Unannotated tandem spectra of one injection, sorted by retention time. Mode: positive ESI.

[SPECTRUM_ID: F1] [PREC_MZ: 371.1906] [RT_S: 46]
86.0955:90
110.0705:70
137.0843:62
159.1105:62
176.0567:73
194.1184:79
250.1212:72
252.0696:62
355.1618:81
371.1924:1000

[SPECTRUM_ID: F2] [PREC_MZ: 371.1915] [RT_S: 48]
84.0853:50
146.0511:48
194.1021:54
224.0909:47
242.1129:65
243.1026:58
333.1538:51
353.1809:115
369.4369:51
371.1946:1000

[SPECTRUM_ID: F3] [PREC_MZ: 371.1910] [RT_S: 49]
112.0759:142
138.1213:94
209.1308:88
235.1071:88
239.9812:88
253.0806:91
278.1455:120
353.1816:94
369.1586:91
371.1913:1000

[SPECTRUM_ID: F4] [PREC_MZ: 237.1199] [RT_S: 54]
120.0826:450
129.0540:170
150.0670:573
162.0646:362
166.0853:181
170.1211:181
176.9578:199
192.0999:269
218.0928:1000
219.0940:199

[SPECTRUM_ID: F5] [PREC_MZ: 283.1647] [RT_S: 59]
83.0595:105
101.0596:159
118.0867:125
119.0871:108
127.0949:136
160.0851:119
183.1151:156
193.0814:102
227.1090:108
283.1658:1000

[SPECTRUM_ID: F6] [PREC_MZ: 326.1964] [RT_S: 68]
166.0824:31
223.1257:52
225.1242:31
226.1430:61
234.1517:46
265.1161:31
265.1655:60
324.1185:41
324.1628:35
326.1953:1000

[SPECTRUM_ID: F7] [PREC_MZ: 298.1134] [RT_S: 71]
135.0229:139
178.0733:502
179.0540:139
197.0958:131
203.1795:131
224.0767:1000
225.0781:165
233.0337:150
296.1468:176
298.1108:240

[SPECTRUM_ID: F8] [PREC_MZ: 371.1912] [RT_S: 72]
82.0618:65
84.0738:78
187.1091:114
199.1852:92
235.1186:78
238.0727:71
254.1312:82
321.1000:71
354.1586:75
371.1892:1000

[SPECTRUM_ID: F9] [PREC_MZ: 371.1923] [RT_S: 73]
151.0457:61
175.0602:61
178.0908:66
207.1221:59
234.0472:57
271.1404:66
280.1313:56
353.1784:99
369.1886:56
371.1916:1000

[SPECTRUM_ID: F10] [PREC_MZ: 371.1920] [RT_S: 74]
120.0799:99
130.0866:70
159.0804:73
180.0980:129
187.1111:77
198.9616:80
199.1790:108
268.1414:75
270.1341:73
371.1940:1000

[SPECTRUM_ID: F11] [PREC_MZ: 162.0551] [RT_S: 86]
79.0532:51
89.0299:67
108.0820:65
116.0514:109
123.0542:47
134.0562:165
144.0164:53
144.0473:44
150.0268:65
162.0528:1000

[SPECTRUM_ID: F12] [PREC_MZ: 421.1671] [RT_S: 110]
205.0321:132
213.1558:151
236.1357:109
243.1341:109
317.0357:105
327.0522:101
366.0808:136
369.1411:116
403.1412:124
421.1654:1000

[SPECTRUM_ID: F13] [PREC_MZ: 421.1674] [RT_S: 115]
115.0604:107
120.0803:154
123.0883:158
137.0572:115
157.0919:115
180.9930:107
231.0398:154
403.1553:171
419.1015:120
421.1645:1000

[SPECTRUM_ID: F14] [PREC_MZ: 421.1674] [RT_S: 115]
86.0928:96
131.0468:92
220.0569:92
239.1308:112
332.0437:150
361.1497:115
396.1693:119
403.1518:165
406.1621:92
421.1637:1000

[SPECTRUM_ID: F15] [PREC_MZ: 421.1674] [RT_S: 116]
136.0780:73
160.0407:85
173.1345:76
174.9824:134
202.1273:88
290.1330:73
351.1830:73
353.1510:88
403.1534:125
421.1663:1000

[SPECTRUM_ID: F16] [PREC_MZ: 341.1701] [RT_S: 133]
86.0971:13
123.0564:18
177.0998:18
187.0823:17
205.0967:39
215.1081:10
241.1188:28
339.1153:12
339.1570:126
341.1701:1000

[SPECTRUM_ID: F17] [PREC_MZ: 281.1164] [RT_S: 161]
86.0947:136
103.0531:153
107.0482:327
120.0789:1000
121.0853:121
145.0633:136
187.0733:416
222.1097:165
279.1669:189
281.1183:688

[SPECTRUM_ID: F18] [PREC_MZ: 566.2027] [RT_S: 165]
148.0497:93
150.0639:81
165.0188:139
189.0536:79
218.0766:92
236.0886:93
242.0957:82
548.2242:99
564.3635:79
566.2050:1000

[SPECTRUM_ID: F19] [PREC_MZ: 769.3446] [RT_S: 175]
121.0269:514
137.0583:629
180.1047:810
209.1287:585
325.1085:646
330.0926:646
466.2152:442
561.2194:1000
648.2087:976
769.3417:840

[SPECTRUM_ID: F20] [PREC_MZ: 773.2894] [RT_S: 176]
137.0620:185
168.0993:174
180.1016:618
330.0962:420
482.1385:182
561.2300:249
648.2081:1000
649.2115:241
650.2106:172
773.2925:844

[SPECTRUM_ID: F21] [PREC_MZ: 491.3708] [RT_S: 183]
128.0639:170
161.0935:155
187.1126:128
189.1157:120
201.1262:221
202.1308:198
223.1451:128
241.1570:145
489.3017:148
491.3758:1000

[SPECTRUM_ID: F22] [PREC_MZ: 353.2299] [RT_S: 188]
168.1353:138
189.0878:158
227.1511:125
233.1263:134
253.1413:174
259.1414:162
295.1236:162
343.2478:125
351.1905:125
353.2315:1000

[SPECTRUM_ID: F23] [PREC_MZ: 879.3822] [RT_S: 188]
145.0308:243
149.0611:162
177.0536:1000
308.0682:598
325.1072:213
351.0929:170
422.1513:322
439.1865:405
703.3248:357
879.3806:673

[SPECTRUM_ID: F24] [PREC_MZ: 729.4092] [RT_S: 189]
251.0962:107
269.1062:375
287.1156:507
288.1200:71
305.1256:1000
306.1306:105
323.1383:95
499.2585:942
500.2594:268
501.2672:58

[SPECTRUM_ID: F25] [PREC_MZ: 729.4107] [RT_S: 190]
251.0939:116
269.1052:267
287.1150:270
288.1239:86
305.1264:850
306.1306:139
497.3183:81
499.2557:1000
500.2612:331
501.2686:75

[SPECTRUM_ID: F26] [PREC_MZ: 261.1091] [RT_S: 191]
98.9860:78
105.0710:48
134.9931:88
150.0563:126
161.0847:54
196.0235:61
215.1160:95
216.1367:126
248.1624:105
261.1116:1000

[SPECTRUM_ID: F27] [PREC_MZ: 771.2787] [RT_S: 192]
174.0904:212
220.0935:156
270.0721:179
304.1187:239
330.0963:1000
331.0994:187
628.1758:227
646.1932:704
769.2578:266
771.2733:788

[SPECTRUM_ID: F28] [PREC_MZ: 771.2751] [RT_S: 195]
174.0855:145
202.0829:120
270.0790:114
304.1204:156
330.0932:309
331.1007:204
628.1841:105
646.1922:280
647.1889:272
771.2728:1000

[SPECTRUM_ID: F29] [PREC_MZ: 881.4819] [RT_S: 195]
155.0692:52
343.1656:42
498.2642:40
631.3144:216
632.3231:57
756.4008:224
757.4031:87
758.4099:45
879.4695:55
881.4800:1000

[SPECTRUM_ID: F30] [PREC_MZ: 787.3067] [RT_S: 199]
165.0173:333
293.1851:509
330.0971:797
477.1178:357
495.1277:825
660.2032:361
783.2740:705
784.2775:961
785.2880:1000
787.2991:349

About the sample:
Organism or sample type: Homo sapiens
Acquired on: maXis
Study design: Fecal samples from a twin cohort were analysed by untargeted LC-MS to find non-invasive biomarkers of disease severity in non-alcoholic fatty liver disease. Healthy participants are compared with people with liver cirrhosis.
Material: feces
Clinical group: healthy
Extract: methanol-water (1:1)
Method: reverse phase C18, ESI positive, maXis II
Project: twin study
